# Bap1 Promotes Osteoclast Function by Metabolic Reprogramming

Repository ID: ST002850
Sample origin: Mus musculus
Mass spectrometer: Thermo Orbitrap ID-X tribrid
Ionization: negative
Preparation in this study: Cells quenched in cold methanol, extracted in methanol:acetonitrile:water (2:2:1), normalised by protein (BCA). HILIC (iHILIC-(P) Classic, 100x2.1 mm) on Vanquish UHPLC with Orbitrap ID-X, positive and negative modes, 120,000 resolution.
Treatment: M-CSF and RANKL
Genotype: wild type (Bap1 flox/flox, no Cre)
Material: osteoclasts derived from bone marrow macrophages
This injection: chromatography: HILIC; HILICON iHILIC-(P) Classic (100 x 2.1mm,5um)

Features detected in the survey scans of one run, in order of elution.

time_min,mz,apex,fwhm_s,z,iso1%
4.98,625.186,1.3e4,10,1,37
4.98,599.196,1.0e4,9,-,-
4.98,279.233,9.9e3,30,-,-
4.98,503.266,7.2e3,9,-,-
4.98,639.183,5.8e3,10,-,-
4.98,124.040,5.6e3,88,-,-
4.98,269.212,5.4e3,70,-,-
4.98,130.041,4.0e3,51,-,-
4.98,245.093,2.8e3,26,-,-
4.98,99.009,2.2e3,33,-,-
5.00,195.051,1.1e4,9,-,-
5.00,420.510,8.1e3,7,-,-
5.00,93.035,4.3e3,21,-,-
5.00,612.368,3.6e3,10,-,-
5.00,117.929,3.6e3,51,-,-
5.00,118.030,2.2e3,67,-,-
5.00,228.205,2.1e3,10,-,-
5.03,394.077,2.6e4,9,1,13
5.03,134.895,2.1e4,10,-,-
5.03,222.098,1.8e4,9,-,-
5.03,532.087,1.7e4,5,-,-
5.03,532.081,1.4e4,9,-,-
5.03,612.376,6.1e3,10,-,-
5.03,173.981,5.7e3,21,-,-
5.03,332.147,4.8e3,9,-,-
5.03,163.040,4.8e3,7,-,-
5.03,444.037,3.4e3,7,-,-
5.03,506.058,2.9e3,7,-,-
5.03,136.077,2.6e3,63,-,-
5.06,119.050,5.1e3,7,-,-
5.06,196.028,3.9e3,16,-,-
5.06,347.104,2.3e3,9,-,-
5.09,272.091,1.7e4,10,-,-
5.09,384.085,1.0e4,9,-,-
5.09,496.073,9.3e3,12,-,-
5.09,110.990,8.9e3,23,-,-
5.09,110.991,5.9e3,14,-,-
5.09,211.911,5.4e3,16,-,-
5.09,110.979,4.5e3,16,-,-
5.09,332.147,2.1e3,9,-,-
5.09,246.018,2.0e3,16,-,-
5.09,242.044,2.0e3,12,-,-
5.09,472.255,2.0e3,10,-,-
5.12,496.079,1.6e4,7,-,-
5.12,187.109,7.7e3,9,-,-
5.12,415.232,5.8e3,9,-,-
5.12,384.081,5.1e3,12,-,-
5.12,611.141,5.0e3,7,-,-
5.12,222.988,4.8e3,12,-,-
5.12,229.083,1.9e3,17,-,-
5.12,675.231,1.6e3,16,-,-
5.15,110.991,1.2e4,16,-,-
5.15,178.884,6.8e3,19,-,-
5.15,146.962,4.4e3,16,-,-
5.15,284.942,4.2e3,21,-,-
5.15,110.976,3.8e3,16,-,-
5.15,158.925,3.0e3,12,-,-
5.15,642.872,3.0e3,9,-,-
5.15,111.336,2.1e3,17,-,-
5.15,110.955,1.9e3,9,-,-
5.18,244.960,2.7e4,19,-,-
5.18,222.984,1.5e4,14,-,-
5.18,356.953,1.3e4,14,-,-
5.18,222.986,8.3e3,12,-,-
5.18,132.967,7.2e3,21,-,-
5.18,514.913,7.1e3,17,-,-
5.18,608.901,7.0e3,7,-,-
5.18,212.934,6.5e3,14,-,-
5.18,154.992,3.8e3,16,-,-
5.18,78.964,3.4e3,16,-,-
5.18,165.034,3.3e3,9,-,-
5.18,605.607,3.3e3,12,3,136
5.18,172.941,3.1e3,10,-,-
5.18,492.889,3.0e3,14,-,-
5.18,156.936,2.8e3,23,-,-
5.18,208.962,2.8e3,12,-,-
5.18,208.916,2.8e3,19,-,-
5.18,222.990,2.6e3,12,-,-
5.18,78.955,2.4e3,14,-,-
5.18,194.900,2.4e3,24,-,-
5.18,110.636,2.3e3,14,-,-
5.18,78.954,2.2e3,12,-,-
5.18,334.981,2.2e3,14,-,-
5.18,153.996,2.0e3,10,-,-
5.20,468.947,1.2e4,16,-,-
5.20,158.535,7.7e3,9,2,18
5.20,514.919,7.3e3,14,-,-
5.20,110.977,6.9e3,12,-,-
5.20,78.964,4.1e3,12,-,-
5.20,336.974,3.4e3,19,-,-
5.20,531.318,3.4e3,10,-,-
5.20,454.947,3.1e3,12,-,-
5.20,513.921,3.1e3,12,-,-
5.20,78.954,3.0e3,17,-,-
5.20,530.873,2.9e3,10,-,-
5.20,170.952,2.8e3,19,-,-
5.20,255.229,2.2e3,21,-,-
5.23,318.076,3.4e4,10,1,12
5.23,158.046,2.5e4,10,-,-
5.23,78.961,2.2e4,17,-,-
5.23,634.073,1.6e4,9,-,-
5.23,78.961,1.4e4,16,-,-
5.23,468.943,1.1e4,16,-,-
5.23,85.030,9.8e3,14,-,-
5.23,346.056,9.1e3,7,-,-
5.23,746.067,9.0e3,7,-,-
5.23,164.039,5.2e3,10,-,-
5.23,436.892,4.9e3,7,-,-
5.23,293.065,4.9e3,14,-,-
5.23,197.895,4.6e3,21,-,-
5.23,454.201,4.2e3,5,-,-
5.23,317.033,4.2e3,9,-,-
5.23,94.983,4.0e3,7,-,-
5.23,548.890,3.8e3,12,-,-
5.23,492.894,2.9e3,10,-,-
5.23,458.050,2.8e3,9,-,-
5.23,143.071,2.1e3,19,-,-
5.23,110.996,1.9e3,12,-,-
5.23,192.956,1.8e3,12,-,-
5.26,316.531,2.9e4,9,-,-
5.26,181.072,1.8e4,21,-,-
5.26,634.066,1.1e4,10,-,-
5.26,286.189,1.0e4,9,-,-
5.26,322.073,1.0e4,21,-,-
5.26,282.085,7.9e3,11,-,-
5.26,746.057,6.2e3,10,-,-
5.26,436.895,4.9e3,12,-,-
5.26,288.049,4.4e3,10,-,-
5.26,454.454,3.2e3,10,-,-
5.26,368.078,3.1e3,12,-,-
5.26,78.957,2.9e3,14,-,-
5.26,311.169,2.7e3,11,-,-
5.26,154.087,2.6e3,14,-,-
5.26,157.087,2.5e3,14,-,-
5.26,170.997,2.1e3,11,-,-
5.26,215.093,1.7e3,14,-,-
5.26,131.091,1.6e3,9,-,-
5.26,156.067,1.6e3,7,-,-
5.26,173.045,1.5e3,12,-,-
5.26,193.035,1.5e3,14,-,-
5.29,188.963,2.7e4,24,-,-
5.29,258.182,2.0e4,11,1,12
5.29,342.911,9.5e3,12,-,-
5.29,587.249,9.4e3,11,3,61
5.29,880.874,7.8e3,9,2,98
5.29,351.069,7.3e3,9,-,-
5.29,357.225,5.1e3,9,-,-
5.29,194.968,4.8e3,10,-,-
5.29,241.012,3.8e3,9,-,-
5.29,141.020,3.6e3,19,-,-
5.29,242.176,3.3e3,7,-,-
5.29,283.944,3.1e3,19,-,-
5.29,315.203,2.5e3,7,-,-
5.29,77.015,2.1e3,7,-,-
5.29,110.036,1.9e3,12,-,-
5.29,173.082,1.9e3,9,-,-
5.29,284.949,1.7e3,9,-,-
5.29,185.118,1.6e3,10,-,-
5.29,307.044,1.5e3,7,-,-
5.29,105.046,1.4e3,14,-,-
5.32,373.191,1.4e4,9,-,-
5.32,586.915,1.2e4,9,3,80
5.32,440.186,1.2e4,11,-,-
5.32,439.934,1.1e4,12,2,73
5.32,439.937,9.9e3,7,2,78
5.32,266.940,8.9e3,9,-,-
5.32,400.256,8.5e3,9,-,-
5.32,329.220,7.5e3,11,-,-
5.32,234.044,5.5e3,7,-,-
5.32,144.975,4.1e3,9,-,-
5.32,143.556,3.9e3,7,-,-
5.32,96.960,2.8e3,30,-,-
5.32,162.045,2.6e3,7,-,-
5.32,369.087,2.5e3,7,-,-
5.32,125.024,2.3e3,16,-,-
5.32,155.046,2.0e3,7,-,-
5.32,238.109,1.4e3,12,-,-
5.35,236.000,3.3e4,5,-,-
5.35,83.025,2.2e4,11,-,-
5.35,355.234,1.5e4,9,1,30
5.35,331.072,7.5e3,7,-,-
5.35,881.371,6.5e3,7,-,-
5.35,94.983,5.6e3,9,-,-
5.35,291.049,4.3e3,5,-,-
5.35,190.018,4.2e3,7,-,-
5.35,179.056,3.9e3,7,-,-
5.35,194.906,3.4e3,7,-,-
5.35,416.250,3.0e3,9,-,-
5.38,131.035,5.0e3,23,-,-
5.38,334.071,4.4e3,7,-,-
5.38,643.383,4.1e3,7,-,-
5.38,248.974,1.6e3,16,-,-
5.41,611.048,7.5e3,9,-,-
5.41,736.051,5.6e3,7,-,-
5.41,611.038,5.6e3,9,-,-
5.41,364.094,3.6e3,10,-,-
5.41,361.014,3.2e3,9,-,-
5.41,643.372,3.0e3,9,-,-
5.41,91.023,1.4e3,12,-,-
5.44,124.015,1.2e4,21,-,-
5.44,373.222,7.8e3,12,-,-
5.44,736.064,6.9e3,7,-,-
5.44,486.026,6.9e3,12,-,-
5.44,123.998,5.2e3,16,-,-
5.44,364.090,3.2e3,16,-,-
5.44,123.994,2.8e3,16,-,-
5.44,363.098,2.1e3,9,-,-
5.47,124.013,1.7e4,15,-,-
5.47,373.218,6.0e3,12,-,-
5.47,521.030,5.7e3,12,-,-
5.47,69.341,5.4e3,10,-,-
5.47,81.962,3.8e3,16,-,-
5.47,173.093,2.5e3,14,-,-
5.50,79.957,2.9e4,16,-,-
5.50,250.021,1.1e4,12,-,-
5.50,69.341,9.5e3,9,-,-
5.50,374.038,6.6e3,9,-,-
5.50,503.047,5.1e3,9,-,-
5.50,646.052,4.5e3,10,-,-
5.50,249.032,4.5e3,14,-,-
5.50,108.977,2.3e3,9,-,-
5.53,500.052,3.3e4,12,-,-
5.53,625.063,1.6e4,12,-,-
5.53,124.018,1.5e4,9,-,-
5.53,124.002,1.2e4,12,-,-
5.53,874.102,1.1e4,10,-,-
5.53,123.997,9.7e3,10,-,-
5.53,874.085,7.0e3,9,-,-
5.53,69.342,6.9e3,12,-,-
5.53,628.061,6.8e3,9,-,-
5.53,124.021,6.2e3,14,-,-
5.53,124.422,5.2e3,14,-,-
5.53,123.991,5.0e3,12,-,-
5.53,128.007,4.4e3,12,-,-
5.53,124.025,4.2e3,9,-,-
5.53,123.972,4.1e3,12,-,-
5.53,124.024,3.3e3,12,-,-
5.53,123.923,3.3e3,17,-,-
5.53,93.973,3.0e3,14,-,-
5.53,81.954,2.9e3,12,-,-
5.53,123.963,2.6e3,10,-,-
5.53,124.030,2.5e3,10,-,-
5.55,134.894,9.8e3,14,-,-
5.55,249.014,7.6e3,14,-,-
5.55,521.037,5.7e3,14,-,-
5.55,374.035,5.1e3,14,-,-
5.55,123.595,4.1e3,14,-,-
5.55,80.957,4.0e3,12,-,-
5.55,83.233,2.5e3,9,-,-
5.58,124.012,2.8e4,14,-,-
5.58,286.978,1.8e3,12,-,-
5.61,271.004,3.3e4,19,-,-
5.61,123.902,2.1e4,21,-,-
5.61,132.868,4.8e3,15,-,-
5.61,124.050,4.4e3,22,-,-
5.64,76.970,2.3e4,26,-,-
5.64,74.025,2.1e4,10,-,-
5.64,846.108,1.3e4,9,-,-
5.64,164.000,1.0e4,24,-,-
5.64,250.022,4.5e3,7,-,-
5.64,93.019,1.8e3,12,-,-
5.67,80.965,2.3e4,36,-,-
5.67,346.071,2.2e4,10,-,-
5.67,96.970,1.5e4,9,-,-
5.67,161.045,1.3e4,24,-,-
5.67,96.977,1.1e4,10,-,-
5.67,152.002,1.1e4,12,-,-
5.67,345.214,1.1e4,12,-,-
5.67,125.899,9.2e3,63,-,-
5.67,88.004,9.0e3,62,-,-
5.67,82.030,7.5e3,35,-,-
5.67,618.067,7.0e3,5,-,-
5.67,157.123,6.9e3,16,-,-
5.67,127.015,6.9e3,31,-,-
5.67,207.990,6.9e3,10,-,-
5.67,103.040,6.2e3,19,-,-
5.67,335.096,5.4e3,15,-,-
5.67,205.160,5.1e3,10,-,-
5.67,286.189,5.1e3,9,-,-
5.67,171.139,4.3e3,19,-,-
5.67,157.051,3.9e3,9,-,-
5.67,141.020,3.8e3,10,-,-
5.67,444.259,3.1e3,17,-,-
5.67,96.960,3.0e3,12,-,-
5.67,130.041,2.9e3,24,-,-
5.67,172.958,2.8e3,12,-,-
5.67,91.023,2.6e3,9,-,-
5.67,149.046,2.4e3,28,-,-
5.67,507.149,2.3e3,9,-,-
5.67,137.024,2.3e3,10,-,-
5.67,94.013,2.0e3,10,-,-
5.67,202.079,1.9e3,14,-,-
5.70,134.047,3.0e4,17,-,-
5.70,818.133,2.7e4,7,-,-
5.70,293.176,2.3e4,17,1,19
5.70,126.905,1.8e4,29,-,-
5.70,145.051,1.6e4,12,-,-
5.70,493.053,1.3e4,7,-,-
5.70,458.049,1.1e4,7,-,-
5.70,143.035,1.1e4,16,-,-
5.70,86.515,1.1e4,10,-,-
5.70,304.071,8.6e3,9,-,-
5.70,86.514,8.2e3,10,-,-
5.70,113.024,8.0e3,16,-,-
5.70,68.014,7.6e3,16,-,-
5.70,258.183,7.5e3,10,-,-
5.70,279.233,7.1e3,17,-,-
5.70,131.035,6.9e3,14,-,-
5.70,269.213,6.4e3,12,-,-
5.70,445.981,5.4e3,7,-,-
5.70,241.217,4.7e3,27,-,-
5.70,125.036,4.4e3,56,-,-
5.70,94.030,4.1e3,22,-,-
5.70,329.194,4.1e3,7,-,-
5.70,214.833,3.8e3,9,-,-
5.70,175.047,3.8e3,10,-,-
5.70,199.170,3.7e3,26,-,-
5.70,136.077,3.0e3,9,-,-
5.70,138.031,2.7e3,12,-,-
5.70,69.009,2.5e3,24,-,-
5.70,103.015,2.5e3,45,-,-
5.70,126.056,2.5e3,10,-,-
5.70,141.030,2.4e3,26,-,-
5.70,557.144,2.0e3,10,-,-
5.70,169.087,1.5e3,12,-,-
5.72,346.066,3.4e4,9,-,-
5.72,76.970,2.9e4,14,-,-
5.72,155.002,2.8e4,56,-,-
5.72,179.056,2.6e4,9,-,-
5.72,368.037,2.2e4,9,-,-
5.72,178.051,2.0e4,58,-,-
5.72,526.120,2.0e4,7,-,-
5.72,78.959,2.0e4,12,-,-
5.72,75.009,1.5e4,47,-,-
5.72,101.024,1.5e4,16,-,-
5.72,250.039,1.1e4,9,-,-
5.72,424.033,1.1e4,9,-,-
5.72,227.202,1.0e4,17,-,-
5.72,162.982,9.3e3,35,-,-
5.72,91.040,8.6e3,29,-,-
5.72,71.014,7.7e3,12,-,-
5.72,372.225,7.0e3,12,-,-
5.72,119.025,6.7e3,28,-,-
5.72,95.025,6.4e3,60,-,-
5.72,272.173,5.9e3,10,-,-
5.72,116.025,5.1e3,19,-,-
5.72,185.082,4.8e3,14,-,-
5.72,164.072,4.6e3,43,-,-
5.72,187.098,4.4e3,16,-,-
5.72,270.813,4.3e3,22,-,-
5.72,170.997,4.2e3,12,-,-
5.72,269.249,4.0e3,26,-,-
5.72,132.030,3.9e3,7,-,-
5.72,158.082,3.8e3,35,-,-
5.72,171.066,3.8e3,29,-,-
5.72,239.140,3.7e3,14,-,-
5.72,139.051,3.4e3,28,-,-
5.72,68.996,3.1e3,17,-,-
5.72,136.052,3.0e3,10,-,-
5.72,87.004,3.0e3,29,-,-
5.72,248.973,2.8e3,12,-,-
5.72,212.835,2.6e3,14,-,-
5.72,156.946,2.5e3,9,-,-
5.72,142.041,2.4e3,10,-,-
5.72,327.309,2.2e3,15,-,-
5.72,213.186,2.0e3,9,-,-
5.75,83.025,3.1e4,24,-,-
5.75,244.167,1.9e4,9,-,-
5.75,130.051,1.7e4,7,-,-
5.75,449.108,1.6e4,7,-,-
5.75,194.906,1.5e4,12,-,-
5.75,281.249,1.4e4,17,-,-
5.75,116.035,1.4e4,60,-,-
5.75,100.986,1.3e4,10,-,-
5.75,671.158,1.1e4,7,-,-
5.75,315.204,9.1e3,10,-,-
5.75,228.064,8.4e3,7,-,-
5.75,237.125,7.1e3,14,-,-
5.75,152.534,6.9e3,12,-,-
5.75,343.210,6.5e3,10,-,-
5.75,175.025,6.2e3,14,-,-
5.75,124.040,5.5e3,65,-,-
5.75,115.040,5.0e3,12,-,-
5.75,414.247,4.8e3,10,-,-
5.75,218.067,4.5e3,9,-,-
5.75,242.052,4.2e3,10,-,-
5.75,221.155,3.8e3,16,-,-
5.75,146.025,3.7e3,14,-,-
5.75,157.087,3.4e3,21,-,-
5.75,99.926,3.3e3,29,-,-
5.75,155.071,2.8e3,24,-,-
5.75,131.091,2.8e3,31,-,-
5.75,125.024,2.5e3,22,-,-
5.75,238.109,2.5e3,14,-,-
5.75,259.119,2.3e3,15,-,-
5.75,473.273,2.2e3,10,-,-
5.75,122.036,2.1e3,9,-,-
5.75,198.954,2.0e3,9,-,-
5.75,154.087,1.9e3,12,-,-
5.75,215.093,1.7e3,10,-,-
